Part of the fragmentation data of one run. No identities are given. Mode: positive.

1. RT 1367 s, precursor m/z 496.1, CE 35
221.1; 12 / 238.0; 7 / 367.0; 100

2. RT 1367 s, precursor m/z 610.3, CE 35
195.1; 14 / 224.2; 3 / 236.1; 8 / 365.3; 12 / 366.2; 5 / 368.2; 11 / 397.2; 99 / 398.3; 28 / 434.1; 3 / 436.1; 14 / 437.3; 4 / 448.2; 100 / 449.2; 29 / 577.3; 22 / 578.3; 11 / 592.1; 3

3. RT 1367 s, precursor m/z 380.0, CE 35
311.9; 100

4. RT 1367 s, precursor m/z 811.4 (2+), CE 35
308.2; 3 / 538.4; 3 / 665.8; 8 / 666.4; 11 / 667.1; 3 / 680.0; 75 / 681.0; 16 / 722.6; 17 / 723.4; 4 / 727.8; 6 / 728.6; 4 / 736.3; 88 / 737.0; 100 / 737.9; 5 / 788.1; 28 / 788.9; 8 / 792.9; 6 / 793.6; 12 / 801.5; 4 / 802.3; 6 / 994.5; 4 / 995.4; 5 / 1065.5; 10 / 1066.5; 9 / 1164.5; 24 / 1165.6; 20 / 1166.6; 7 / 1221.6; 10 / 1222.6; 10

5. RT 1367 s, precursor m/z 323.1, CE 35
306.0; 100

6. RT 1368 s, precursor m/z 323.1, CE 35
306.1; 100

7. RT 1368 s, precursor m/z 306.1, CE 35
130.1; 100

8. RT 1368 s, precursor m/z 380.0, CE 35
312.0; 100

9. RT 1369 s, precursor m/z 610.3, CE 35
174.2; 3 / 195.2; 15 / 236.1; 7 / 365.3; 13 / 366.3; 5 / 368.2; 12 / 397.3; 100 / 398.3; 23 / 434.2; 3 / 436.1; 14 / 448.2; 98 / 449.3; 23 / 577.3; 22 / 578.3; 9 / 592.3; 4

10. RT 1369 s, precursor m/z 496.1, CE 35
221.0; 12 / 238.0; 7 / 367.1; 100

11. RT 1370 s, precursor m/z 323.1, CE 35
306.0; 100

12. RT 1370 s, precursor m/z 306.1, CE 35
130.1; 100

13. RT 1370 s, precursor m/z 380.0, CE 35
311.9; 100

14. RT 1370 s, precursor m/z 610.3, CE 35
195.1; 13 / 236.2; 7 / 365.2; 11 / 366.2; 4 / 368.2; 11 / 397.3; 94 / 398.4; 29 / 434.3; 3 / 436.1; 13 / 448.2; 100 / 449.2; 27 / 577.3; 22 / 578.3; 10 / 592.2; 4

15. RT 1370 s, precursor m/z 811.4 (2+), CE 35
666.2; 13 / 666.9; 4 / 671.6; 3 / 680.1; 54 / 681.0; 14 / 722.7; 11 / 723.6; 3 / 727.8; 4 / 728.6; 5 / 736.7; 100 / 737.5; 25 / 788.2; 13 / 789.0; 9 / 793.5; 9 / 802.2; 4 / 995.6; 3 / 1065.4; 5 / 1066.5; 7 / 1164.6; 12 / 1165.6; 14 / 1166.6; 5 / 1221.6; 6 / 1222.6; 6

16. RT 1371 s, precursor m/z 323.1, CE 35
306.0; 100

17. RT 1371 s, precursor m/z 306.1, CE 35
130.1; 100

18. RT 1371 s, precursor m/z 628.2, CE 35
195.2; 16 / 196.2; 4 / 231.3; 4 / 290.0; 3 / 311.1; 5 / 363.3; 8 / 380.2; 4 / 381.1; 6 / 382.1; 9 / 383.3; 10 / 395.7; 12 / 396.4; 22 / 397.3; 5 / 413.2; 4 / 414.3; 30 / 415.3; 42 / 416.4; 22 / 417.1; 8 / 433.2; 8 / 434.2; 8 / 437.3; 9 / 449.4; 5 / 451.0; 5 / 459.2; 3 / 463.7; 12 / 466.0; 19 / 529.3; 14 / 546.8; 17 / 570.5; 4 / 583.0; 5 / 593.5; 3 / 595.5; 11 / 609.4; 100 / 610.4; 44 / 611.2; 6 / 615.3; 5

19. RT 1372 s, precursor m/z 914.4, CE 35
334.1; 7 / 357.3; 4 / 362.0; 5 / 453.7; 9 / 457.0; 5 / 515.2; 4 / 533.2; 6 / 541.4; 13 / 543.6; 5 / 559.4; 8 / 561.3; 7 / 569.2; 10 / 580.1; 3 / 585.1; 3 / 605.3; 23 / 608.4; 5 / 611.4; 3 / 623.6; 10 / 628.5; 5 / 652.2; 4 / 734.2; 100 / 738.2; 6 / 752.1; 34 / 753.4; 4 / 765.5; 4 / 767.3; 8 / 785.6; 6 / 800.4; 4 / 818.0; 7 / 877.8; 16 / 882.4; 10 / 896.2; 51 / 897.1; 7

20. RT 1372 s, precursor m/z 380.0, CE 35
311.9; 100

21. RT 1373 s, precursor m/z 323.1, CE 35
306.0; 100

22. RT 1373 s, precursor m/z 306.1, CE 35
130.1; 100

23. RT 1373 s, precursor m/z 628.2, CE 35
197.2; 4 / 224.2; 5 / 242.9; 5 / 256.3; 5 / 270.7; 6 / 327.5; 4 / 367.6; 9 / 375.0; 4 / 381.3; 13 / 383.4; 13 / 395.5; 8 / 397.3; 5 / 398.2; 11 / 413.4; 4 / 414.1; 30 / 415.2; 62 / 416.1; 28 / 444.8; 7 / 448.2; 16 / 450.5; 4 / 452.5; 9 / 454.2; 3 / 462.0; 4 / 464.1; 7 / 465.4; 15 / 466.4; 3 / 478.9; 6 / 498.5; 14 / 566.5; 9 / 571.7; 5 / 573.3; 12 / 584.4; 4 / 595.3; 7 / 609.3; 100 / 610.4; 36

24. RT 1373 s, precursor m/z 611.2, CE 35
195.1; 14 / 196.2; 6 / 236.2; 9 / 237.3; 4 / 365.2; 5 / 366.2; 14 / 367.2; 3 / 368.2; 6 / 369.2; 9 / 397.2; 44 / 398.2; 97 / 399.3; 17 / 414.3; 3 / 436.2; 7 / 437.2; 13 / 448.2; 44 / 449.2; 100 / 450.2; 19 / 578.3; 33 / 579.3; 8 / 593.3; 4

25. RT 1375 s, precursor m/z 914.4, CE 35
269.3; 6 / 334.1; 13 / 394.4; 5 / 447.8; 6 / 486.5; 5 / 590.6; 4 / 605.0; 27 / 608.8; 13 / 614.5; 4 / 634.8; 5 / 638.1; 9 / 653.3; 6 / 669.4; 6 / 701.7; 3 / 716.3; 13 / 734.3; 66 / 738.0; 9 / 752.2; 100 / 766.8; 5 / 785.2; 4 / 870.6; 6 / 878.4; 9 / 896.2; 65

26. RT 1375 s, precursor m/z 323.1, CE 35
306.0; 100

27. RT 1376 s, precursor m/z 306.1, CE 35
130.1; 100

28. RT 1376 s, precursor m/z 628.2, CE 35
193.2; 18 / 194.1; 7 / 263.3; 27 / 364.4; 23 / 366.7; 16 / 383.5; 33 / 397.3; 38 / 414.4; 49 / 415.4; 52 / 416.3; 75 / 420.5; 5 / 426.8; 9 / 434.8; 7 / 437.3; 20 / 452.3; 9 / 458.9; 6 / 466.1; 10 / 475.8; 24 / 477.3; 21 / 562.4; 10 / 594.2; 8 / 599.6; 34 / 608.4; 10 / 609.2; 32 / 610.3; 100 / 611.1; 37

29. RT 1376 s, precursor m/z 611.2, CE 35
195.1; 17 / 196.2; 5 / 236.2; 5 / 237.2; 3 / 365.2; 6 / 366.3; 10 / 368.3; 6 / 369.2; 9 / 397.2; 42 / 398.2; 82 / 399.3; 16 / 435.2; 3 / 436.1; 8 / 437.1; 11 / 448.2; 36 / 449.2; 100 / 450.2; 19 / 578.3; 30 / 579.4; 10 / 592.2; 3 / 593.3; 5

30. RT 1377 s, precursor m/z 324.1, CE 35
268.2; 85 / 307.0; 100

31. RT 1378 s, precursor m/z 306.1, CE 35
130.1; 100

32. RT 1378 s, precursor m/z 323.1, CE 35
306.0; 100

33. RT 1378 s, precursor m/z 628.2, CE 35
188.4; 5 / 191.4; 4 / 194.2; 4 / 312.0; 7 / 338.3; 3 / 381.3; 18 / 383.1; 10 / 396.1; 4 / 397.2; 5 / 398.2; 6 / 413.1; 21 / 414.4; 11 / 415.2; 33 / 422.5; 8 / 433.1; 4 / 438.6; 3 / 448.3; 32 / 450.2; 11 / 452.3; 4 / 464.5; 8 / 499.1; 11 / 503.2; 18 / 569.6; 4 / 583.0; 7 / 595.6; 5 / 599.5; 11 / 603.2; 5 / 609.4; 100 / 610.3; 62 / 611.2; 6

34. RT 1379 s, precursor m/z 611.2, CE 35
174.3; 4 / 195.2; 14 / 196.2; 7 / 224.4; 3 / 236.3; 6 / 237.1; 3 / 337.2; 3 / 365.2; 5 / 366.2; 12 / 367.3; 4 / 368.4; 7 / 369.2; 11 / 397.2; 44 / 398.2; 100 / 399.3; 12 / 435.2; 4 / 436.3; 8 / 437.2; 14 / 448.2; 42 / 449.2; 99 / 450.2; 14 / 577.5; 4 / 578.3; 27 / 579.4; 6 / 592.3; 4 / 593.3; 3

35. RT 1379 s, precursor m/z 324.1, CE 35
212.1; 3 / 268.3; 100 / 306.3; 6 / 307.0; 64

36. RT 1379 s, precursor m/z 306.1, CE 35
130.1; 100

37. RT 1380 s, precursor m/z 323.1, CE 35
306.0; 100

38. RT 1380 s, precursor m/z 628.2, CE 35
223.3; 8 / 235.2; 9 / 268.0; 11 / 271.5; 15 / 289.4; 6 / 291.2; 3 / 298.9; 5 / 339.0; 6 / 341.5; 11 / 357.5; 4 / 362.0; 19 / 367.2; 6 / 381.4; 5 / 382.2; 3 / 383.1; 6 / 385.3; 7 / 396.0; 3 / 399.3; 4 / 402.5; 9 / 413.6; 27 / 414.4; 13 / 415.4; 72 / 416.2; 12 / 429.4; 9 / 442.0; 14 / 448.2; 22 / 450.4; 11 / 475.3; 23 / 513.2; 18 / 532.0; 5 / 535.9; 7 / 584.3; 18 / 592.3; 8 / 607.2; 3 / 609.4; 100 / 610.3; 67

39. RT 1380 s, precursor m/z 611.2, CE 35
195.2; 13 / 196.2; 8 / 236.2; 6 / 237.2; 5 / 365.2; 5 / 366.2; 14 / 368.5; 5 / 369.2; 7 / 397.2; 50 / 398.2; 96 / 399.3; 13 / 436.2; 8 / 437.2; 14 / 448.2; 45 / 449.2; 100 / 450.3; 15 / 578.3; 28 / 579.2; 8 / 592.4; 4 / 593.4; 4

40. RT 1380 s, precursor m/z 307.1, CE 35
130.1; 71 / 131.1; 100

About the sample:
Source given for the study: Brassica oleracea var. capitata
Mass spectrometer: LTQ-FT (Thermo Fisher Scientific)
Run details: treatment: 0t compost; tissue: leaf; cultivar: YR Seisyun; organism: Brassica oleracea var. capitata
Study: Effect of compost for cabbage metabolites
